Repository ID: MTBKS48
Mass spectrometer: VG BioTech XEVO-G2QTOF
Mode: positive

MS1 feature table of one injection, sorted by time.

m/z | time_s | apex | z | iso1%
182.963 | 629 | 3.9e2 | - | -
140.996 | 630 | 3.3e2 | - | -
186.978 | 630 | 3.5e2 | - | -
141.981 | 630 | 3.4e2 | - | -
156.992 | 630 | 3.9e2 | - | -
223.990 | 630 | 6.8e2 | - | -
113.016 | 630 | 3.0e2 | - | -
178.992 | 631 | 3.1e2 | - | -
90.506 | 632 | 3.5e2 | - | -
141.984 | 632 | 5.8e2 | - | -
186.984 | 632 | 3.7e2 | - | -
112.521 | 632 | 3.6e2 | - | -
90.508 | 633 | 5.3e2 | - | -
223.988 | 633 | 5.4e2 | - | -
112.520 | 634 | 3.3e2 | - | -
641.444 | 634 | 2.9e2 | - | -
182.962 | 634 | 3.9e2 | - | -
113.017 | 635 | 3.1e2 | - | -
112.519 | 635 | 3.0e2 | - | -
178.989 | 635 | 2.9e2 | - | -
137.962 | 635 | 3.2e2 | - | -
156.990 | 635 | 3.6e2 | - | -
90.508 | 636 | 5.7e2 | - | -
140.994 | 636 | 3.6e2 | - | -
186.983 | 636 | 2.9e2 | - | -
283.260 | 636 | 2.9e2 | - | -
283.265 | 636 | 3.1e2 | - | -
223.987 | 637 | 5.0e2 | - | -
111.524 | 637 | 4.5e2 | - | -
110.019 | 637 | 3.2e2 | - | -
111.522 | 637 | 5.6e2 | - | -
184.986 | 638 | 8.4e2 | - | -
91.506 | 638 | 3.7e2 | - | -
279.093 | 639 | 3.1e2 | - | -
186.984 | 639 | 3.9e2 | - | -
283.266 | 640 | 3.7e2 | - | -
182.962 | 640 | 4.6e2 | - | -
140.996 | 641 | 4.1e2 | - | -
91.504 | 641 | 3.0e2 | - | -
110.020 | 641 | 3.5e2 | - | -
90.508 | 642 | 4.5e2 | - | -
178.992 | 642 | 4.6e2 | - | -
140.997 | 642 | 3.1e2 | - | -
223.993 | 642 | 4.7e2 | - | -
90.507 | 642 | 4.0e2 | - | -
223.986 | 643 | 3.1e2 | - | -
353.275 | 643 | 4.1e2 | - | -
261.222 | 643 | 5.2e2 | - | -
111.521 | 643 | 3.4e2 | - | -
353.263 | 643 | 4.2e2 | - | -
141.984 | 644 | 4.0e2 | - | -
261.228 | 644 | 3.7e2 | - | -
195.994 | 644 | 3.5e2 | - | -
353.268 | 644 | 5.2e2 | - | -
110.020 | 644 | 3.2e2 | - | -
178.992 | 644 | 3.8e2 | - | -
139.990 | 645 | 3.6e2 | - | -
110.020 | 646 | 3.3e2 | - | -
139.988 | 646 | 4.9e2 | - | -
111.117 | 647 | 3.5e2 | - | -
283.261 | 648 | 4.2e2 | - | -
199.169 | 648 | 2.9e2 | - | -
279.093 | 648 | 3.3e2 | - | -
368.426 | 648 | 6.7e2 | - | -
149.025 | 650 | 3.3e2 | - | -
283.272 | 650 | 4.3e2 | - | -
282.282 | 651 | 4.0e2 | - | -
607.262 | 651 | 3.1e2 | - | -
282.277 | 651 | 4.3e2 | - | -
614.491 | 651 | 4.1e2 | - | -
778.537 | 651 | 3.0e2 | - | -
267.270 | 652 | 3.9e2 | - | -
283.259 | 652 | 8.4e2 | - | -
149.023 | 652 | 2.9e2 | - | -
657.294 | 652 | 3.8e2 | 1 | 15
281.247 | 652 | 3.7e2 | - | -
693.227 | 652 | 3.1e2 | - | -
265.252 | 652 | 3.1e2 | - | -
223.990 | 652 | 3.9e2 | - | -
780.549 | 652 | 3.0e2 | - | -
377.320 | 652 | 3.1e2 | - | -
182.963 | 652 | 3.3e2 | - | -
284.266 | 652 | 3.1e2 | - | -
228.233 | 653 | 4.3e2 | - | -
635.417 | 653 | 2.9e2 | - | -
188.955 | 653 | 4.9e2 | - | -
778.543 | 653 | 4.1e2 | 1 | 49
112.019 | 653 | 3.8e2 | - | -
614.485 | 653 | 5.1e2 | - | -
336.323 | 653 | 4.9e2 | - | -
110.021 | 653 | 5.0e2 | - | -
406.298 | 653 | 3.0e2 | - | -
421.346 | 653 | 2.9e2 | - | -
591.398 | 653 | 3.2e2 | - | -
149.132 | 653 | 3.4e2 | - | -
658.510 | 653 | 3.0e2 | 1 | 54
614.504 | 653 | 3.0e2 | - | -
282.281 | 653 | 6.2e2 | - | -
188.960 | 653 | 3.7e2 | - | -
778.529 | 653 | 3.4e2 | - | -
